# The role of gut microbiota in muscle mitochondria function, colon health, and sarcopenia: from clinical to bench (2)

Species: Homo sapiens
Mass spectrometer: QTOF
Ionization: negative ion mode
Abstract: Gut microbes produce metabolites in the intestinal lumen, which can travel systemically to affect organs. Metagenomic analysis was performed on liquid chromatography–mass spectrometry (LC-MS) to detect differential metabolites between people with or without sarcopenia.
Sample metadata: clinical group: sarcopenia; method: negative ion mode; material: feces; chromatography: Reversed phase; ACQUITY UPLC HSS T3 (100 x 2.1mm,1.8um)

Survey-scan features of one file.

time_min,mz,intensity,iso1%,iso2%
7.79,451.214,2.6e2,-,-
7.80,423.230,4.5e2,-,-
7.80,269.248,3.6e2,-,-
7.81,241.216,7.2e2,-,-
7.81,230.184,5.8e2,-,-
7.82,119.947,4.4e2,-,-
7.82,172.142,3.3e2,-,-
7.82,451.302,2.4e2,-,-
7.83,222.830,2.7e2,-,-
7.85,211.000,3.9e2,-,-
7.85,171.104,3.5e2,-,-
7.86,284.931,3.0e2,-,-
7.87,247.892,4.0e2,-,-
7.87,425.245,3.9e2,-,-
7.87,279.767,3.6e2,-,-
7.88,101.002,3.9e2,-,-
7.88,277.769,3.2e2,-,-
7.88,216.880,1.1e3,-,-
7.88,210.949,9.6e2,-,-
7.89,211.946,1.1e3,-,-
7.89,198.907,4.9e2,-,-
7.89,178.834,4.0e2,-,-
7.89,497.292,4.0e2,-,-
7.89,143.991,2.9e2,-,-
7.90,397.168,9.3e2,-,-
7.91,145.865,4.2e2,-,-
7.91,770.860,3.2e2,-,-
7.92,194.928,4.3e2,-,-
7.93,605.228,5.7e2,-,-
7.93,466.121,4.6e2,-,-
7.93,515.302,4.0e2,-,-
7.93,634.888,3.9e2,-,-
7.93,493.140,1.1e3,30,-
7.94,408.251,4.8e2,-,-
7.95,473.218,3.1e2,-,-
7.97,210.999,3.0e2,-,-
7.98,520.264,3.8e2,-,-
7.98,529.866,3.8e2,-,-
7.98,241.217,1.1e3,-,-
7.98,496.219,4.8e2,-,-
7.99,877.529,8.3e2,54,-
7.99,536.229,4.3e2,-,-
7.99,634.888,3.5e2,-,-
8.00,402.149,7.3e2,-,-
8.00,134.025,4.5e2,-,-
8.00,376.098,4.3e2,-,-
8.01,464.150,7.2e2,-,-
8.01,244.199,5.0e2,-,-
8.01,98.957,3.5e2,-,-
8.02,425.289,3.6e2,-,-
8.03,279.767,3.2e2,-,-
8.04,170.887,8.5e2,-,-
8.05,218.876,9.8e2,-,-
8.07,141.017,1.2e3,-,-
8.07,191.858,2.8e2,-,-
8.07,189.861,2.6e2,-,-
8.08,241.793,7.5e2,-,-
8.08,173.012,2.9e2,-,-
8.08,529.866,4.2e2,-,-
8.08,159.939,3.1e2,-,-
8.09,493.292,3.4e2,-,-
8.09,216.854,3.2e2,-,-
8.10,211.000,3.7e2,-,-
8.12,427.260,6.4e2,-,-
8.12,499.307,5.0e2,-,-
8.13,197.962,3.7e2,-,-
8.13,201.904,3.1e2,-,-
8.13,160.935,2.8e2,-,-
8.14,496.219,7.3e2,-,-
8.14,520.264,6.3e2,-,-
8.14,536.228,6.2e2,-,-
8.14,523.361,2.7e2,-,-
8.15,899.510,6.5e2,-,-
8.15,501.255,4.0e2,-,-
8.16,578.178,2.9e2,-,-
8.17,143.991,3.4e2,-,-
8.17,602.198,3.4e2,-,-
8.17,493.293,3.7e2,-,-
8.18,529.212,6.9e2,-,-
8.18,101.925,2.4e2,-,-
8.20,201.025,6.8e2,-,-
8.21,279.233,3.7e2,-,-
8.21,500.912,2.3e2,-,-
8.22,199.170,4.8e2,-,-
8.22,247.892,3.8e2,-,-
8.22,143.868,3.2e2,-,-
8.22,592.158,1.2e3,45,-
8.22,446.139,1.1e3,42,-
8.22,257.211,3.1e2,-,-
8.23,199.902,6.1e2,-,-
8.23,218.081,5.6e2,-,-
8.23,198.907,5.1e2,-,-
8.23,768.861,3.7e2,-,-
8.23,216.854,3.6e2,-,-
8.24,189.861,2.8e2,-,-
8.25,244.199,4.0e2,-,-
8.25,279.767,3.2e2,-,-
8.25,159.939,2.7e2,-,-
8.26,183.175,5.4e2,-,-
8.26,277.769,3.1e2,-,-
8.27,284.931,3.3e2,-,-
8.27,457.248,3.2e2,-,-
8.27,473.287,9.5e2,-,-
8.27,425.289,2.8e2,-,-
8.28,573.195,6.1e2,-,-
8.28,511.234,3.9e2,-,-
8.29,805.557,1.1e3,49,-
8.29,554.122,6.9e2,-,-
8.29,576.187,6.6e2,-,-
8.29,531.202,5.4e2,-,-
8.30,493.140,7.9e2,-,-
8.30,552.125,6.5e2,-,-
8.30,555.222,3.8e2,-,-
8.30,523.362,3.1e2,-,-
8.30,435.271,3.0e2,-,-
8.31,434.266,4.8e2,-,-
8.31,487.271,3.6e2,-,-
8.32,781.560,8.2e2,-,-
8.32,422.267,6.5e2,-,-
8.32,464.277,9.3e2,-,-
8.34,892.587,4.7e2,-,-
8.35,896.664,1.1e3,48,-
8.35,534.303,9.4e2,50,-
8.35,534.267,7.4e2,-,-
8.35,498.324,5.5e2,-,-
8.35,599.174,5.3e2,-,-
8.35,495.299,3.9e2,-,-
8.35,496.295,3.0e2,-,-
8.36,895.659,9.5e2,-,-
8.36,171.139,8.6e2,-,-
8.36,597.175,5.6e2,-,-
8.36,315.252,4.7e2,-,-
8.36,535.267,4.3e2,-,-
8.36,519.342,4.1e2,-,-
8.37,576.253,5.0e2,-,-
8.37,494.294,6.5e2,-,-
8.37,518.339,6.0e2,-,-
8.37,497.292,4.3e2,-,-
8.38,284.931,3.4e2,-,-
8.39,204.971,2.7e2,-,-
8.41,101.002,4.2e2,-,-
8.42,195.933,4.3e2,-,-
8.42,457.248,3.6e2,-,-
8.42,476.277,3.4e2,-,-
8.43,225.926,1.0e3,-,-
8.43,219.845,6.4e2,-,-
8.43,257.819,6.1e2,-,-
8.44,255.821,6.7e2,-,-
8.44,218.876,6.5e2,-,-
8.44,138.019,3.2e2,-,-
8.45,216.880,8.6e2,-,-
8.45,221.842,4.2e2,-,-
8.46,493.293,2.9e2,-,-
8.47,453.231,1.1e3,30,-
8.47,170.887,6.2e2,-,-
8.47,522.190,3.7e2,-,-
8.49,255.232,9.4e2,-,-
8.49,552.201,7.9e2,-,-
8.49,537.255,5.3e2,-,-
8.49,449.325,4.6e2,-,-
8.50,768.860,3.8e2,-,-
8.50,270.974,2.9e2,-,-
8.52,515.303,7.3e2,-,-
8.52,201.905,3.8e2,-,-
8.52,143.868,3.5e2,-,-
8.53,247.892,2.9e2,-,-
8.54,199.902,4.8e2,-,-
8.54,198.906,3.9e2,-,-
8.55,211.947,6.5e2,-,-
8.55,102.924,3.2e2,-,-
8.56,537.256,2.8e2,-,-
8.57,172.884,4.0e2,-,-
8.57,634.887,3.5e2,-,-
8.57,394.181,4.2e2,-,-
8.57,576.213,3.8e2,-,-
8.59,770.861,3.3e2,-,-
8.60,243.790,4.1e2,-,-
8.60,119.947,3.4e2,-,-
8.61,460.281,4.9e2,-,-
8.62,192.958,4.5e2,-,-
8.62,415.280,4.2e2,-,-
8.62,279.766,2.6e2,-,-
8.62,538.351,6.2e2,-,-
8.62,204.971,3.8e2,-,-
8.62,143.991,3.5e2,-,-
8.62,101.925,3.1e2,-,-
8.62,194.989,2.8e2,-,-
8.64,197.190,3.8e2,-,-
8.65,178.834,2.4e2,-,-
8.66,983.990,3.3e2,-,-
8.67,510.235,5.9e2,-,-
8.67,213.072,6.4e2,-,-
8.67,311.107,5.8e2,-,-
8.67,515.272,4.0e2,-,-
8.67,196.038,3.7e2,-,-
8.67,592.194,3.2e2,-,-
8.68,78.960,3.3e2,-,-
8.69,927.541,8.2e2,57,-
8.69,550.244,5.5e2,-,-
8.69,908.530,4.0e2,-,-
